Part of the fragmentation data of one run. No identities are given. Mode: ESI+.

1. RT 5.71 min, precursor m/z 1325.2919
64.978 16
117.090 79
350.973 8
481.270 25
507.882 14
615.788 66
674.529 32
679.197 25
723.000 11
917.492 32
1047.050 9
1316.447 30
1317.475 14
1318.455 40
1319.045 27
1325.295 999

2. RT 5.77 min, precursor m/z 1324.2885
87.044 67
129.087 19
154.082 36
215.164 48
465.402 9
525.852 22
623.889 77
643.340 11
649.434 13
667.649 16
864.047 21
994.534 10
1052.073 15
1085.038 40
1281.714 10
1315.492 15
1315.607 22
1321.620 9
1324.294 999

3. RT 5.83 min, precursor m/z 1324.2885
109.019 16
129.989 28
154.081 16
212.101 17
306.686 61
318.034 32
319.210 35
443.929 58
507.145 76
599.322 15
665.084 36
801.603 21
848.024 33
993.042 19
1109.159 18
1203.734 25
1315.270 30
1316.401 6
1317.670 40
1318.972 14
1321.022 11
1324.300 999

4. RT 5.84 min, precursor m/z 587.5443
88.021 233
95.086 145
99.077 280
121.061 116
147.119 134
153.052 163
158.962 239
193.042 263
247.222 116
285.187 88
309.326 62
365.133 53
584.053 45
587.546 999

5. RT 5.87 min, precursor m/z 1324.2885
57.037 62
71.084 28
87.042 65
133.082 31
157.126 63
175.129 79
246.045 73
284.925 15
305.185 51
435.923 18
451.937 37
501.386 25
945.592 33
1112.158 38
1126.569 18
1265.095 8
1316.373 13
1316.864 20
1317.565 25
1324.302 999

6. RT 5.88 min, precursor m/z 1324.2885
57.037 42
234.171 32
365.767 41
417.382 25
421.341 30
630.364 16
644.147 52
696.006 28
770.299 57
790.772 6
861.610 143
884.442 35
899.501 63
1116.120 19
1256.252 36
1261.641 20
1273.962 19
1315.755 23
1315.855 11
1321.091 16
1324.294 999

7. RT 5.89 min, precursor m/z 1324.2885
57.037 16
59.047 57
99.080 32
117.093 42
430.334 72
467.011 52
498.992 10
537.836 33
541.988 30
600.229 42
657.253 25
702.505 42
761.986 37
802.061 23
846.946 20
917.699 42
1055.021 26
1122.992 60
1292.509 29
1293.865 45
1316.749 12
1316.963 11
1317.528 40
1317.753 13
1324.296 999

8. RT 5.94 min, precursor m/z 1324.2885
60.082 109
81.032 43
95.010 90
101.093 24
157.118 12
213.096 42
375.271 21
533.854 210
545.106 65
626.059 55
744.890 27
752.996 44
781.885 28
783.500 47
876.635 27
1191.058 29
1245.520 45
1318.107 17
1318.294 10
1318.552 45
1324.308 999

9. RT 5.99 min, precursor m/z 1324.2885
522.266 90
621.016 55
799.020 38
810.891 45
868.760 63
872.770 47
915.249 63
943.490 56
966.736 37
981.890 251
995.146 111
1056.292 31
1268.590 93
1277.461 57
1277.919 86
1278.623 89
1313.115 39
1316.983 10
1321.157 57
1324.302 999

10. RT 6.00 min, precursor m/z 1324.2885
57.035 56
108.083 236
255.908 17
337.015 146
504.095 54
525.116 52
644.131 21
874.297 64
894.659 69
962.992 20
1013.038 66
1104.351 74
1242.140 39
1254.001 37
1316.950 21
1318.029 58
1324.290 999

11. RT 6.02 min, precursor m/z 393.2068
57.032 70
113.090 252
133.062 53
136.078 31
182.060 100
195.017 107
202.028 440
218.055 120
222.143 135
235.125 275
292.160 45
293.178 201
302.186 69
343.128 84
393.205 999

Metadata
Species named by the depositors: Marine sponges, algae and tunicates
Preparation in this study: Ethanol extracts partitioned with n-BuOH, analysed by UPLC-QTOF-MS/MS (Agilent 6545); pure compounds run as authentic standards.
Study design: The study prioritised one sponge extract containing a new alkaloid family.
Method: UPLC-QTOF MS/MS, Agilent 6545
Extract: n-BuOH partition of EtOH extract
Material: marine sponge n-BuOH extract
Data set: Marine Specimens Lab
